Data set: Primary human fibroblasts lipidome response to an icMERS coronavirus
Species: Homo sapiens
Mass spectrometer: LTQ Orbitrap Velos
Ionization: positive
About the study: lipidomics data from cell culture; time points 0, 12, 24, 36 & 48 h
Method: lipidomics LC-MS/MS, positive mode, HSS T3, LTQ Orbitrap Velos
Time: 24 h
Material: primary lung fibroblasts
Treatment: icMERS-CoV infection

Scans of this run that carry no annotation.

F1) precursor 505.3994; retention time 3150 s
- S [30-100%]: 237.1657,265.2747,311.3143,351.4080,353.3757,393.4545,444.4202,445.5138,447.4138,449.4965,459.5420,461.5530,463.5291,469.5271,473.7129,475.6564,477.7019,478.8176,496.5667
- M [10-30%]: 109.1368,123.0476,221.1828,249.1847,283.2377,403.6747,405.4425,407.4179,442.7191

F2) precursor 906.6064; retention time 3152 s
- S [30-100%]: 429.1860,846.7762,848.7839,888.9622,889.8472
- M [10-30%]: 388.0786,426.4800,577.6602,627.6495,629.8002,631.5960,652.4978,679.4592,753.9951,789.7036,813.0086,830.0344,855.6217,858.8206,888.0742,898.1781
- W [0-10%]: 184.0158,457.6712,524.7504,624.6478,830.8904,843.9167,862.3749

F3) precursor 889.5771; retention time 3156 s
- S [30-100%]: 283.0190
- M [10-30%]: 184.0731,284.0227,285.0240,607.5540
- W [0-10%]: 90.9418,98.9514,116.9926,117.9300,342.3588,417.8102,490.1169,507.3886,561.4283,605.5628,625.5333,826.0437

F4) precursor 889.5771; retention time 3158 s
- S [30-100%]: 629.5922
- M [10-30%]: 283.0453,758.6310,871.6437
- W [0-10%]: 284.0564,341.3047,363.3595,583.4825,605.3699,606.6775,607.6777,704.7153,831.8584

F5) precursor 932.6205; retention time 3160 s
- S [30-100%]: 287.0747,914.7789
- M [10-30%]: 386.7925,489.3487,623.7806,627.8035,634.8494,649.4744,650.6248,655.6893,760.7208,770.6053,809.7879,837.2995,845.6288,856.9851,872.7432,874.7613,887.8944,888.6038,913.9166,915.7948
- W [0-10%]: 526.6830,620.7199,703.8633,772.6372,806.8949,825.4576

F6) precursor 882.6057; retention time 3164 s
- S [30-100%]: 184.0892,795.6683,822.6780,824.8048,864.9374
- M [10-30%]: 570.6660,674.8657,679.6098,699.7096,741.9795,743.2974,796.9228,807.7277,823.7482,831.3467,837.9308
- W [0-10%]: 462.3023,502.3475,617.4765,648.6303,671.4792,744.6922,772.7246,784.6743,788.9135,839.6769,841.5384,847.7280

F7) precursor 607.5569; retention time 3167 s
- S [30-100%]: 265.2381,266.2365,267.2436,268.3163
- M [10-30%]: 247.2946,248.2416,321.3564,322.3375,533.6110,550.8857,551.5710,589.6567
- W [0-10%]: 135.1064,136.1391,137.0584,149.0419,151.1528,152.0552,153.0837,154.1634,163.1842,166.1671,269.3367,323.4005,325.3832,532.6494

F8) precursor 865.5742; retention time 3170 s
- S [30-100%]: 542.1215,542.7705,681.7358,683.7537,725.8490,807.8118,808.8665,848.8296,849.6163
- M [10-30%]: 255.1760,410.4566,477.0488,540.7300,544.5847,581.5121,583.5706,601.6074,606.6757,704.7076,769.7770,806.7485,812.9410,857.7319
- W [0-10%]: 184.0051,600.7097,649.8832,779.6828,822.7511

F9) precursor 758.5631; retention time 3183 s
- S [30-100%]: 184.0118
- M [10-30%]: 184.9986,682.6846,700.6713
- W [0-10%]: 186.0183

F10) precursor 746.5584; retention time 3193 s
- S [30-100%]: 183.9830,362.2379
- M [10-30%]: 184.9657,385.2939,728.5267
- W [0-10%]: 186.0022,339.2583,592.6349,605.5736,622.6349

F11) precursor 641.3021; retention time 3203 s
- S [30-100%]: 267.2383,624.2575
- M [10-30%]: 340.0620
- W [0-10%]: 249.2612

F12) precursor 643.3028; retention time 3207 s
- S [30-100%]: 267.2029,626.1795
- M [10-30%]: 268.3092,269.2895,342.0880
- W [0-10%]: 340.1018,341.1113,623.7811,624.7807

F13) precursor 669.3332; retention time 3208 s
- S [30-100%]: 545.5903
- M [10-30%]: 523.6504
- W [0-10%]: 544.7708,651.7065

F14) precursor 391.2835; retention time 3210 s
- S [30-100%]: 148.9754,279.1397
- M [10-30%]: 71.0642,113.0841,166.9718,261.2072

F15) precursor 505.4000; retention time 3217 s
- S [30-100%]: 487.5541
- M [10-30%]: 445.4613,447.4677,488.5204,497.3659
- W [0-10%]: 123.0148,151.1644,205.2596,248.1657,265.2931,281.2649,351.3684,407.5016,449.5215,470.5557,473.5636,475.4950,477.5747,486.5276,489.2210

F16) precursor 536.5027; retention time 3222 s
- S [30-100%]: 149.0449,262.2531,281.0510,299.0616,415.0364
- M [10-30%]: 221.0840,326.9654,341.0169,344.9752,359.0260
- W [0-10%]: 101.9588,148.9501,150.0789,160.0031,167.0551,196.8776,223.0623,306.0739,334.1167,367.4551

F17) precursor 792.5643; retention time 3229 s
- S [30-100%]: 184.0734,607.5569
- M [10-30%]: 605.5512,606.5535,609.4852
- W [0-10%]: 146.9818,694.4739,733.4773

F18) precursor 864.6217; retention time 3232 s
- S [30-100%]: 679.6475,733.6478,806.7141
- M [10-30%]: 732.7305
- W [0-10%]: 777.6544,805.7376,846.9242

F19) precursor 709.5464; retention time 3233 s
- S [30-100%]: 184.0733,185.0770,186.0777

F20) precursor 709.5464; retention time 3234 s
- S [30-100%]: 184.0030,184.9861,185.9851
- W [0-10%]: 187.0169

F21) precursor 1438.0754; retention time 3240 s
- S [30-100%]: 706.7250,732.7184,733.7008
- M [10-30%]: 705.7457,707.6973,720.7180,746.7151,915.7701,916.7975
- W [0-10%]: 747.7246,889.7952,1379.1334

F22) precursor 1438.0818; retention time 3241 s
- S [30-100%]: 706.6668,732.6473,915.7036
- M [10-30%]: 705.6992,733.6541,746.7029,916.7351
- W [0-10%]: 720.6913

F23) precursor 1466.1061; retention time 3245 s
- S [30-100%]: 732.6698,733.6671,734.6342
- M [10-30%]: 747.6617
- W [0-10%]: 746.6744,748.7869,916.7144,917.6888,1407.1687

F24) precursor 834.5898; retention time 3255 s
- S [30-100%]: 183.9879,747.5615
- M [10-30%]: 184.9982
- W [0-10%]: 186.0479,649.6404

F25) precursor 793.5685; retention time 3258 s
- S [30-100%]: 184.0124,609.6791
- M [10-30%]: 607.6838,608.6508,611.5907,653.6598,735.5775
- W [0-10%]: 184.8283,606.7846,651.7227,652.8401,734.5747

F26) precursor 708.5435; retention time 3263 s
- S [30-100%]: 184.0732
- M [10-30%]: 185.0767,186.0774
- W [0-10%]: 124.9996

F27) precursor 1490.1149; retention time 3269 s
- S [30-100%]: 732.6304,758.6354
- M [10-30%]: 746.6377,772.6588
- W [0-10%]: 915.6577,941.6754,1431.1053

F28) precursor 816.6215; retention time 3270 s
- S [30-100%]: 631.7023,675.6572
- M [10-30%]: 184.0202,718.6358,758.7311
- W [0-10%]: 629.7371,630.7282,757.5969

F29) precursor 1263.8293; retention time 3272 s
- S [30-100%]: 630.8192,782.7862,793.8324,794.8339,946.7239,956.0887,956.9219,973.0085,1154.5962,1170.0182,1245.9137
- M [10-30%]: 499.3817,601.8788,606.4656,630.0406,631.7017,715.4437,741.5437,813.9761,970.9669,971.8884,1119.7292,1122.8898,1219.9315
- W [0-10%]: 758.9228,954.8852,1087.7286,1197.2190

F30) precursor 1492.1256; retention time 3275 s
- S [30-100%]: 732.7057,733.7192,734.7091,758.7112,759.7114,760.7103
- M [10-30%]: 747.7477,773.7347
- W [0-10%]: 746.7551,748.7863,772.7509,774.7611,916.8098,942.7755,1433.2274

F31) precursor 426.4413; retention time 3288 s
- S [30-100%]: 408.4860,409.4534
- M [10-30%]: 137.1205,259.2865
- W [0-10%]: 161.1263,193.0942,213.2281,352.3112,366.2007,390.4679,391.3952,396.4589

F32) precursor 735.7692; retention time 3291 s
- S [30-100%]: 184.0734,185.0769,368.3887
- M [10-30%]: 186.0776

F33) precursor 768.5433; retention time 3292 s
- S [30-100%]: 184.0735
- M [10-30%]: 185.0769,627.5262,670.4752
- W [0-10%]: 186.0776,339.2893,340.2932,341.2953

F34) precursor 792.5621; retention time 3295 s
- S [30-100%]: 607.6956
- M [10-30%]: 605.6626,606.7034,651.6600

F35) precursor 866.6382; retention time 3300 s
- S [30-100%]: 681.7233,808.7542
- M [10-30%]: 683.5966
- W [0-10%]: 184.1184,734.7446,735.7103,781.7907,807.7818,809.6897,848.9075

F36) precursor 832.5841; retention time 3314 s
- S [30-100%]: 184.0508,772.7102,773.6646
- M [10-30%]: 649.7323
- W [0-10%]: 648.6530,771.9136

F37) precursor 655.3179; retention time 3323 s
- S [30-100%]: 281.1961,638.1818
- M [10-30%]: 339.9928
- W [0-10%]: 263.2415,636.5565

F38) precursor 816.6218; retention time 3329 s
- S [30-100%]: 631.6998,675.6777
- M [10-30%]: 758.7792
- W [0-10%]: 184.0058,757.6101

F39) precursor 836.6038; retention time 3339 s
- S [30-100%]: 183.9969
- M [10-30%]: 184.9702,651.7538
- W [0-10%]: 186.0661,262.0830,678.5897,754.6091

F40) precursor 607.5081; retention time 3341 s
- S [30-100%]: 495.2654
- M [10-30%]: 439.2029,551.3287
- W [0-10%]: 95.0852,279.2682

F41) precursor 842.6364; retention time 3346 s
- S [30-100%]: 657.6517,701.6359
- M [10-30%]: 783.6570,784.6828
- W [0-10%]: 183.9811,655.6707,656.6487

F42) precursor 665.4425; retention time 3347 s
- S [30-100%]: 184.0730
- M [10-30%]: 185.0763,609.4019,648.5412
- W [0-10%]: 117.0654,127.0610,182.9669,194.1644,205.1364,206.7719,342.1634,395.2548,428.3678,432.2225,460.7548,494.3396,497.2805,550.7382,553.3339,572.6352,630.2883,630.5328

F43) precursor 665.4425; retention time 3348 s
- S [30-100%]: 184.1427,609.5126,630.7475,647.6573,648.6370
- M [10-30%]: 185.0842,553.6695,607.6660,608.6028
- W [0-10%]: 336.2591,371.0847,454.3331,473.4337,492.5865,524.6894,552.5126,581.8555,591.1414,602.8571,605.7512,621.5442,629.8500,632.7908,649.5897

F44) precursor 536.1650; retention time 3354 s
- S [30-100%]: 149.0449,281.0512,299.0618,415.0369
- M [10-30%]: 221.0845,223.0638,326.9659,341.0178,344.9766,359.0287
- W [0-10%]: 147.0657,167.0555,225.0431,239.0951

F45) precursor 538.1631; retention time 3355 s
- S [30-100%]: 149.0448,281.0511,282.0516,283.0483,299.0616,300.0620,301.0590,417.0348
- M [10-30%]: 147.0656,150.0438,151.0414,167.0555,221.0844,223.0654,328.9634,343.0153,344.9760,346.9740,361.0259,415.0359,416.0367
- W [0-10%]: 225.0583,326.9654,341.0182,342.0180,345.9775,359.0293,505.1038

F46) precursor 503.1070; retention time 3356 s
- S [30-100%]: 149.0449,281.0512,299.0619,344.9766,415.0369
- M [10-30%]: 147.0657,167.0554,221.0844,326.9659,341.0179,359.0286
- W [0-10%]: 239.0952

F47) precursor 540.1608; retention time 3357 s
- S [30-100%]: 149.0448,151.0415,283.0482,284.0485,285.0452,301.0588,302.0591,303.0565,417.0346,419.0324
- M [10-30%]: 147.0654,150.0439,223.0799,281.0510,282.0517,299.0611,300.0616,328.9624,343.0144,345.0134,346.9741,348.9724,361.0255,363.0250,418.0345
- W [0-10%]: 167.0552,221.0843,347.9745

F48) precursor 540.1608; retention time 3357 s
- S [30-100%]: 507.1816,523.1959
- M [10-30%]: 522.3227
- W [0-10%]: 283.0511,285.0512,506.2993

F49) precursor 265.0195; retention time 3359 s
- S [30-100%]: 133.1260,149.0320,247.3061,255.0514
- M [10-30%]: 123.1091,125.0992,132.1445,151.0468,165.1731,178.0430,195.2335,204.0284,219.1884,222.8459,243.1880,250.9890,256.1274
- W [0-10%]: 182.1083,206.1949

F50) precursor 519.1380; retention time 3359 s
- S [30-100%]: 149.0447,281.0508,299.0614,344.9759
- M [10-30%]: 147.0653,167.0551,221.0845,225.0428,326.9664
- W [0-10%]: 223.0632,239.0941,283.0297,341.0175,359.0284,415.0331

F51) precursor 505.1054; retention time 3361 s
- S [30-100%]: 149.0448,281.0508,283.0482,299.0617,301.0590,346.9736,417.0352
- M [10-30%]: 147.0657,150.0437,151.0415,167.0555,221.0842,282.0515,300.0615,328.9635,343.0151,344.9753,345.9769,361.0253
- W [0-10%]: 169.0523,222.0858,223.0802,239.0955,327.9648,341.0184,359.0305,415.0356,416.0373
